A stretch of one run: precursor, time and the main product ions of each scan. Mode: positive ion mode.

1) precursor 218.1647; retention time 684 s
m/e  Relative
91.0480  0.047
102.0857  0.383
103.0534  0.379
104.0533  0.064
105.0689  1.000
106.0803  0.127
115.0569  0.047
116.1023  0.262
121.0975  0.047
133.0957  0.048

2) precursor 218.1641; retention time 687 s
m/e  Relative
78.8935  0.029
102.0888  0.469
103.0504  0.165
104.0414  0.043
105.0667  1.000
106.0690  0.114
115.0505  0.045
116.1025  0.222
122.0934  0.038
129.0548  0.029

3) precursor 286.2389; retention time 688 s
m/e  Relative
91.0483  0.359
93.0627  0.313
95.0798  1.000
105.0662  0.605
107.0827  0.485
109.0975  0.753
119.0830  0.177
121.0975  0.330
123.1123  0.198
135.1161  0.223

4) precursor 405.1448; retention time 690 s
m/e  Relative
105.0641  0.071
129.0568  0.105
130.0619  0.030
133.0477  0.041
155.0630  0.086
259.0885  0.052
260.0912  0.054
278.1046  1.000
279.1089  0.180
403.1308  0.083

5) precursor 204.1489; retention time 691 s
m/e  Relative
91.0470  0.155
98.9671  0.164
100.0834  0.173
103.0453  0.209
104.0451  0.143
105.0689  0.734
116.1069  1.000
120.0446  0.230
143.0746  0.134
144.0850  0.164

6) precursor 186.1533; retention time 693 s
m/e  Relative
91.0478  0.585
93.0588  0.528
95.0853  0.403
105.0673  0.755
106.0675  0.271
107.0887  0.258
109.1054  0.484
121.0950  0.283
123.1264  0.812
141.1232  1.000

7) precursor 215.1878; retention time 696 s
m/e  Relative
91.0484  0.196
95.0804  0.798
98.0576  0.175
100.0695  1.000
102.0870  0.694
104.0511  0.151
107.0591  0.145
109.0945  0.137
115.0488  0.131
116.1061  0.379

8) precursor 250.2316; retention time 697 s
m/e  Relative
91.0497  1.000
93.0641  0.334
95.0795  0.480
105.0699  0.315
107.0829  0.249
109.0991  0.373
116.1029  0.444
119.0858  0.122
123.1177  0.153
136.0785  0.214

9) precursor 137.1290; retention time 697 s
m/e  Relative
90.9263  0.086
91.0496  1.000
92.0542  0.386
95.0545  0.254
117.0531  0.178
119.9755  0.076
120.0418  0.289
123.0876  0.193
126.1294  0.046

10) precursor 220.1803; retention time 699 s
m/e  Relative
91.0404  0.284
103.0517  0.371
104.0451  1.000
105.0562  0.137
109.0508  0.875
117.0548  0.236
120.0769  0.677
122.0556  0.763
136.0710  0.124
150.0905  0.134

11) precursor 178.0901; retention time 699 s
m/e  Relative
91.0433  0.390
93.0549  0.294
95.0805  1.000
104.0366  0.294
105.0676  0.735
106.0715  0.448
119.0777  0.904
120.0409  0.302
131.0518  0.272
146.0748  0.198

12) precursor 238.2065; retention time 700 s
m/e  Relative
91.0400  0.135
104.0467  0.470
109.0502  1.000
110.0545  0.108
117.0550  0.182
118.0615  0.098
122.0580  0.905
123.0629  0.125
134.0599  0.084
136.0736  0.114

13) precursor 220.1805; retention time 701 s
m/e  Relative
91.0382  0.418
103.0511  0.116
104.0478  1.000
105.0520  0.107
108.0411  0.186
109.0518  0.718
110.0563  0.308
117.0561  0.121
122.0563  0.844
136.0728  0.087

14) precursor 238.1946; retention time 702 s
m/e  Relative
91.0400  0.137
104.0469  0.473
109.0502  1.000
110.0545  0.097
117.0548  0.167
118.0621  0.101
122.0571  0.886
123.0615  0.132
134.0583  0.084
136.0758  0.102

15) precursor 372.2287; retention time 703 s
m/e  Relative
120.0389  0.146
266.0815  0.131
294.0758  0.232
312.0862  0.541
338.1859  0.188
354.2598  0.147
355.1989  1.000
356.2068  0.154
357.2074  0.133
372.2259  0.762

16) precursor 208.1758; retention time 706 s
m/e  Relative
91.0496  0.348
95.0788  0.295
96.0722  1.000
98.0546  0.406
103.0596  0.295
105.0727  0.380
107.0844  0.305
109.0501  0.285
115.0524  0.449
124.0771  0.380

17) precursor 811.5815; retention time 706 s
m/e  Relative
335.2421  0.053
337.2495  0.099
353.2478  0.286
354.2722  0.331
371.2565  0.076
372.2896  0.422
388.2857  0.140
390.3004  0.432
406.2949  1.000
407.2939  0.238

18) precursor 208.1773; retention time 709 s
m/e  Relative
95.0538  0.991
96.0702  0.981
108.0739  0.367
113.0360  0.413
116.0460  1.000
121.0704  0.587
123.1090  0.404
124.0770  0.486
130.0401  0.422
192.0679  0.413

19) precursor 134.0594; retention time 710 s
m/e  Relative
87.9417  0.169
91.0458  1.000
94.0578  0.229
97.9434  0.070
117.0673  0.214

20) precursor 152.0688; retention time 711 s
m/e  Relative
91.0512  0.477
92.0497  0.176
104.0620  0.081
105.0350  0.145
106.0630  1.000
107.0476  0.093
116.0434  0.688
134.0637  0.500
134.8488  0.035
135.0551  0.081

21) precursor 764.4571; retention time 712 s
m/e  Relative
316.1091  0.070
354.2833  0.107
357.1461  0.123
358.1136  0.077
359.1691  0.129
360.2054  0.066
372.2920  0.086
408.3128  0.064
414.3306  0.092
764.4565  1.000

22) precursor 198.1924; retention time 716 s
m/e  Relative
93.0643  0.336
95.0793  0.799
97.0883  0.941
100.0744  0.729
107.0843  1.000
109.0985  0.283
111.0808  0.534
114.0893  0.634
121.0993  0.442
125.0941  0.280

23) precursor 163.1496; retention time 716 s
m/e  Relative
91.0420  0.419
92.0491  0.088
92.9973  0.059
93.0661  0.448
95.0791  0.838
105.0616  0.963
107.0852  1.000
120.0513  0.198
120.9874  0.074
121.0941  0.294

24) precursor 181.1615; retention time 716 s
m/e  Relative
78.9642  0.095
91.0458  0.219
93.0600  0.313
95.0766  1.000
97.0693  0.214
100.0694  0.194
107.0850  0.299
108.0793  0.169
109.1020  0.174
152.1234  0.124

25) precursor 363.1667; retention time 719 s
m/e  Relative
102.0325  0.114
105.0639  0.086
149.0830  0.043
261.1273  0.092
275.2023  0.109
292.2250  0.207
327.2042  0.048
345.1831  1.000
346.1915  0.194
361.2005  0.044

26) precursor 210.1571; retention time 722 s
m/e  Relative
91.0456  0.607
96.0733  0.458
98.0543  0.691
105.0653  0.739
107.0834  1.000
108.0793  0.596
109.0995  0.317
133.0965  0.649
151.1158  0.317
168.1362  0.260

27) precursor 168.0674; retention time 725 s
m/e  Relative
93.0525  0.116
94.0600  0.355
96.0402  0.563
98.0543  0.108
111.0517  0.096
120.0357  0.091
122.0565  1.000
126.0527  0.698
150.0528  0.562
168.0690  0.281

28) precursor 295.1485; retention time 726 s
m/e  Relative
91.0451  0.218
93.0620  0.150
95.0706  0.160
103.0515  0.497
105.0659  0.317
106.0673  0.106
120.0765  1.000
130.0611  0.112
267.1390  0.111
277.1809  0.116

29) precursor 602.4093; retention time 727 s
m/e  Relative
98.0896  0.046
316.0994  0.162
336.2124  0.047
380.3277  0.042
388.2888  0.061
398.3454  0.047
404.2618  0.045
426.3453  0.047
600.2431  0.050
602.4067  1.000

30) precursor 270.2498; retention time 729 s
m/e  Relative
91.0488  0.757
95.0801  1.000
97.0929  0.309
100.0648  0.118
105.0748  0.426
107.0818  0.323
109.1003  0.315
114.0882  0.177
121.1003  0.429
123.1166  0.122

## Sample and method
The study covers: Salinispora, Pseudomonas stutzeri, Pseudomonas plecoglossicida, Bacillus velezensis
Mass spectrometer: micrOTOF-Q II
Preparation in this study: Cultivation in A1 liquid medium, ethyl acetate extraction, LC-MS on micrOTOF-Q II.
Extract: ethyl acetate
Medium: A1 liquid medium
Material: culture extract
Data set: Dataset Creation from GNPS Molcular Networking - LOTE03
